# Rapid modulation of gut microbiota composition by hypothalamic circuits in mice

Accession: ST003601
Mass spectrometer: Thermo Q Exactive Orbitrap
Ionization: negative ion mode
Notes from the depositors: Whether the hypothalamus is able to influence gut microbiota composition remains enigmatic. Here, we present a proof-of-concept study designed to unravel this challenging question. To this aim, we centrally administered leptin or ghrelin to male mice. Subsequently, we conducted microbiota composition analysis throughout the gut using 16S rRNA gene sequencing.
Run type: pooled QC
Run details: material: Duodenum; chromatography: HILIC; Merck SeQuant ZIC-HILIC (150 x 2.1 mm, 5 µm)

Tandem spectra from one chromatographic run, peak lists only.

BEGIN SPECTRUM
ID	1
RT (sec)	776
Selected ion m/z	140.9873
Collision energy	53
mass|height
101.3866|100
86.8893|97
79.1630|97
89.7339|94
86.9443|93
74.3875|91
84.0705|86
98.7944|85
56.4301|80
END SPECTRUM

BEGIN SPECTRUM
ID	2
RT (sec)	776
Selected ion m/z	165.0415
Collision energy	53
mass|height
78.9595|100
96.9707|20
75.0092|7
91.9903|4
76.0291|4
84.9855|3
END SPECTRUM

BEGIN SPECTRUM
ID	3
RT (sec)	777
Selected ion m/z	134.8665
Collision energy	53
mass|height
134.8669|100
92.0263|50
75.0091|23
89.0254|20
65.0145|17
117.0092|12
78.9596|8
74.9916|7
END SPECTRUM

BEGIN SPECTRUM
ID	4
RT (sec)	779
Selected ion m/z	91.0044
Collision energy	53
mass|height
79.2196|100
76.5165|97
74.9189|80
52.4894|77
74.2036|77
END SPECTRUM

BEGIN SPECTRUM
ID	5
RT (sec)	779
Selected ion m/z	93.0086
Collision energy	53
mass|height
93.0104|100
65.0145|77
76.9495|46
END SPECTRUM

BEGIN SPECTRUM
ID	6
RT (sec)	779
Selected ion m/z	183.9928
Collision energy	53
mass|height
68.9959|100
69.9992|62
113.9904|21
91.9888|11
121.1551|9
104.8563|9
106.0267|7
56.9611|6
END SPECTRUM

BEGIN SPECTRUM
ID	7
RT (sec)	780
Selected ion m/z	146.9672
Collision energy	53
mass|height
61.9883|100
91.9917|13
136.8228|5
110.0970|5
END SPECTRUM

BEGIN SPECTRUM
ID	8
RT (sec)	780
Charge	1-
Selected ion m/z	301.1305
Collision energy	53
mass|height
78.9595|100
156.8681|48
149.9470|42
81.0462|41
70.0996|40
END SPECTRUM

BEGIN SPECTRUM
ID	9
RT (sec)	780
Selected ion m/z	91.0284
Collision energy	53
mass|height
91.0295|100
78.9099|92
55.4478|90
51.6757|79
87.8365|78
54.7973|71
51.1872|70
53.2876|65
END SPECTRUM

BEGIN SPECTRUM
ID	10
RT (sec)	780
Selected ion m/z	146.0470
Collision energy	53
mass|height
102.0575|100
61.9885|67
79.3700|40
114.9830|39
62.3474|37
END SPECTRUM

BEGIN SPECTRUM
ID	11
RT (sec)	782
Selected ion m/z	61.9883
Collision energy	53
mass|height
61.9884|100
END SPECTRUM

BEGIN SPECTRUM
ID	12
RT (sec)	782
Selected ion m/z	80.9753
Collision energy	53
mass|height
54.9101|100
55.7578|98
56.6617|96
END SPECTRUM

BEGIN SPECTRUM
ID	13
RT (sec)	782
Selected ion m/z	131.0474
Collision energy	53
mass|height
87.0573|100
74.0253|74
91.9912|57
131.0482|53
93.8631|36
99.1304|35
89.0146|34
75.9462|31
END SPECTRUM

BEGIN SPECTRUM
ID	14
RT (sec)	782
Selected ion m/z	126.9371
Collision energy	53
mass|height
82.9465|100
91.9936|11
85.3109|9
96.7736|8
69.7626|8
51.6854|7
END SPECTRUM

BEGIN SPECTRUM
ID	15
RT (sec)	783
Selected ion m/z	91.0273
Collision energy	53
mass|height
67.7134|100
54.2568|99
55.9254|97
55.8618|90
54.0632|88
54.4563|81
END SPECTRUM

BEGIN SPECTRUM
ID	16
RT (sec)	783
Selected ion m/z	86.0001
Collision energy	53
mass|height
86.0002|100
79.0509|15
83.3959|14
END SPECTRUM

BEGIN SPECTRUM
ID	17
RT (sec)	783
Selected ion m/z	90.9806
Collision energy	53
mass|height
56.2322|100
64.0078|96
54.6615|93
56.3538|93
68.6258|89
61.5622|85
60.6287|83
63.5478|82
53.2201|79
END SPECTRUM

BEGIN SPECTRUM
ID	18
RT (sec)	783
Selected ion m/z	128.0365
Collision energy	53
mass|height
128.0370|100
98.3297|56
72.5725|56
119.6167|54
90.0546|54
102.6404|53
72.2913|52
54.3992|51
END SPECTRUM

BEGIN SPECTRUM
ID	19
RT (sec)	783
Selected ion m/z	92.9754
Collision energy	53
mass|height
65.0143|100
83.1664|79
68.0933|77
80.3118|72
74.3856|72
END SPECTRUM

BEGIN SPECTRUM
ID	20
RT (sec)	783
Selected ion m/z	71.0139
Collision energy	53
mass|height
71.0140|100
60.8181|9
END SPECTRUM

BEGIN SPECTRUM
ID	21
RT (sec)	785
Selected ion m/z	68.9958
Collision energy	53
mass|height
52.3524|100
58.5748|97
51.9278|96
END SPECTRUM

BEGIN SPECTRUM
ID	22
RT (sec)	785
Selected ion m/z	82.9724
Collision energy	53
mass|height
70.7570|100
57.3939|99
55.7870|92
57.0726|89
54.3319|77
END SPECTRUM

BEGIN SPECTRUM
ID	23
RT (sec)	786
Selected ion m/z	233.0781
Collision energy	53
mass|height
78.9595|100
100.9271|34
102.0572|25
96.9710|24
91.9902|23
160.9304|14
171.8291|13
89.1095|11
114.0095|9
END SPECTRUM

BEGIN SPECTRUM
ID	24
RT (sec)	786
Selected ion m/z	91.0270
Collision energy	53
mass|height
66.4147|100
62.9740|85
END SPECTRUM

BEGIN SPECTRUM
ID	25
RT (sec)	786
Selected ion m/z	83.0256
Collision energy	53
mass|height
83.0255|100
60.5781|17
73.7711|16
72.5879|15
END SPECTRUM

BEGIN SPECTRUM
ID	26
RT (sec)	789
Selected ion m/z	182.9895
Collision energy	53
mass|height
68.9958|100
112.9871|28
END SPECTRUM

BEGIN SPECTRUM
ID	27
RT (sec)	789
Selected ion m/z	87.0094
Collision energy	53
mass|height
87.0098|100
81.9424|67
68.3457|57
74.9601|54
72.2768|54
53.5923|53
END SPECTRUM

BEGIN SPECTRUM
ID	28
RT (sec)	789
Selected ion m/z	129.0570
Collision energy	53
mass|height
84.9438|100
91.9900|21
77.9659|14
61.8853|11
END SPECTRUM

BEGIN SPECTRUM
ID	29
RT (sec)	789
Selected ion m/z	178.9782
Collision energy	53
mass|height
84.9913|100
91.9900|39
78.9594|27
90.0375|23
END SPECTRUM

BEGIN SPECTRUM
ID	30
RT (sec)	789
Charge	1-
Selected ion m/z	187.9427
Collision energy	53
mass|height
185.2990|100
153.6993|97
55.7791|90
70.6861|87
58.9436|79
61.9883|78
END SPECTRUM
